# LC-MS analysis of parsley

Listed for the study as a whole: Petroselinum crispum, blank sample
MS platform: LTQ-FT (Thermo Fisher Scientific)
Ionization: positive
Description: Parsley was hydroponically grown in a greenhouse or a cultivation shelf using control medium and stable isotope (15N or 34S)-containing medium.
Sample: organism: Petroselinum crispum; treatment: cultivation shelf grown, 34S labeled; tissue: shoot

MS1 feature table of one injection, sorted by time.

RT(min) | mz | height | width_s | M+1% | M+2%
11.60 | 562.951 | 1.5e5 | 54 | - | -
11.60 | 747.086 | 1.4e5 | 43 | - | -
11.60 | 677.020 | 1.1e5 | 63 | - | -
11.60 | 612.646 | 9.6e4 | 34 | - | -
11.64 | 614.740 | 1.4e5 | 61 | - | -
11.64 | 1127.644 | 1.1e5 | 36 | - | -
11.76 | 1124.111 | 8.2e4 | 32 | - | -
11.88 | 309.058 | 2.1e5 | 16 | - | -
11.88 | 184.073 | 9.4e4 | 13 | - | -
11.88 | 675.755 | 4.8e4 | 40 | - | -
11.92 | 1070.312 | 9.5e4 | 13 | - | -
11.97 | 279.047 | 8.5e4 | 17 | - | -
11.97 | 562.072 | 6.7e4 | 24 | - | -
12.03 | 328.123 | 1.8e5 | 13 | - | -
12.03 | 258.110 | 1.7e5 | 13 | - | -
12.19 | 564.212 | 1.2e5 | 13 | - | -
12.23 | 455.115 | 2.0e5 | 16 | - | -
12.23 | 520.186 | 1.0e5 | 9 | - | -
12.23 | 418.076 | 7.0e4 | 18 | - | -
12.23 | 417.159 | 6.1e4 | 15 | - | -
12.23 | 363.149 | 5.6e4 | 15 | - | -
12.31 | 413.105 | 2.1e5 | 12 | - | -
12.31 | 785.229 | 9.3e4 | 13 | - | -
12.31 | 787.243 | 7.1e4 | 10 | - | -
12.31 | 223.039 | 4.1e4 | 13 | - | -
12.35 | 281.063 | 1.8e5 | 27 | - | -
12.35 | 755.217 | 1.7e5 | 15 | 28 | -
12.35 | 917.267 | 1.7e5 | 11 | - | -
12.35 | 411.089 | 1.7e5 | 22 | - | -
12.35 | 362.165 | 7.9e4 | 22 | - | -
12.35 | 375.149 | 5.7e4 | 24 | - | -
12.35 | 483.722 | 4.4e4 | 29 | - | -
12.35 | 575.158 | 4.2e4 | 13 | - | -
12.35 | 1189.420 | 3.6e4 | 15 | - | -
12.40 | 964.827 | 8.8e4 | 21 | - | -
12.40 | 677.030 | 5.7e4 | 24 | - | -
12.44 | 507.192 | 2.1e5 | 18 | 17 | -
12.44 | 343.123 | 1.7e5 | 18 | - | -
12.44 | 915.254 | 1.3e5 | 15 | - | -
12.44 | 753.206 | 1.1e5 | 15 | 38 | -
12.44 | 866.335 | 8.3e4 | 12 | - | -
12.44 | 947.284 | 8.0e4 | 15 | - | -
12.44 | 516.973 | 7.8e4 | 42 | - | -
12.44 | 1120.611 | 7.1e4 | 29 | - | -
12.44 | 517.178 | 3.9e4 | 14 | - | -
12.49 | 505.175 | 2.0e5 | 18 | - | -
12.49 | 219.026 | 1.8e5 | 15 | - | -
12.49 | 441.099 | 1.4e5 | 17 | - | -
12.49 | 649.217 | 1.3e5 | 12 | - | -
12.49 | 355.123 | 1.1e5 | 19 | - | -
12.49 | 487.165 | 1.0e5 | 15 | - | -
12.49 | 669.242 | 9.4e4 | 13 | - | -
12.49 | 864.318 | 9.3e4 | 15 | - | -
12.49 | 843.099 | 8.8e4 | 41 | - | -
12.49 | 603.149 | 8.0e4 | 20 | - | -
12.49 | 535.188 | 7.5e4 | 19 | - | -
12.49 | 562.952 | 6.9e4 | 24 | - | -
12.49 | 735.192 | 6.2e4 | 13 | - | -
12.49 | 204.086 | 5.4e4 | 18 | - | -
12.49 | 638.208 | 4.2e4 | 12 | - | -
12.49 | 613.694 | 4.1e4 | 27 | - | -
12.53 | 443.116 | 6.3e4 | 24 | - | -
12.53 | 747.086 | 5.6e4 | 38 | - | -
12.57 | 695.200 | 1.9e5 | 9 | 16 | -
12.57 | 659.258 | 1.8e5 | 11 | - | -
12.57 | 462.181 | 5.7e4 | 11 | - | -
12.57 | 645.129 | 5.5e4 | 21 | - | -
12.57 | 332.155 | 4.6e4 | 11 | - | -
12.57 | 385.133 | 4.3e4 | 19 | - | -
12.60 | 315.128 | 2.1e5 | 13 | - | -
12.60 | 629.250 | 1.1e5 | 11 | - | -
12.60 | 1043.375 | 7.1e4 | 13 | - | -
12.60 | 603.155 | 5.4e4 | 22 | - | -
12.64 | 798.298 | 3.6e4 | 8 | - | -
12.67 | 696.760 | 3.4e4 | 9 | - | -
12.70 | 351.068 | 2.1e5 | 9 | - | -
12.70 | 323.073 | 1.3e5 | 14 | - | -
12.70 | 855.234 | 6.1e4 | 9 | - | -
12.74 | 693.184 | 1.7e5 | 10 | - | -
12.74 | 665.199 | 1.0e5 | 12 | - | -
12.74 | 594.260 | 8.0e4 | 12 | - | -
12.74 | 627.234 | 5.2e4 | 16 | - | -
12.78 | 886.251 | 1.1e5 | 13 | - | -
12.78 | 285.118 | 6.8e4 | 12 | - | -
12.88 | 1117.388 | 2.1e5 | 22 | 75 | -
12.88 | 1108.383 | 1.7e5 | 20 | 91 | -
12.88 | 1009.344 | 1.7e5 | 27 | - | -
12.88 | 1027.854 | 1.2e5 | 20 | - | -
12.88 | 1369.969 | 1.1e5 | 26 | 165 | -
12.88 | 259.081 | 4.9e4 | 25 | - | -
12.88 | 481.135 | 4.8e4 | 16 | - | -
12.88 | 1343.875 | 4.5e4 | 22 | - | -
12.92 | 289.091 | 2.1e5 | 25 | - | -
12.92 | 361.137 | 2.0e5 | 22 | - | -
12.92 | 1279.943 | 1.1e5 | 22 | 77 | -
12.92 | 307.102 | 9.4e4 | 25 | - | -
12.92 | 962.243 | 7.6e4 | 31 | - | -
12.92 | 1288.943 | 7.4e4 | 22 | - | -
12.92 | 830.285 | 5.1e4 | 20 | - | -
12.92 | 847.065 | 4.9e4 | 39 | - | -
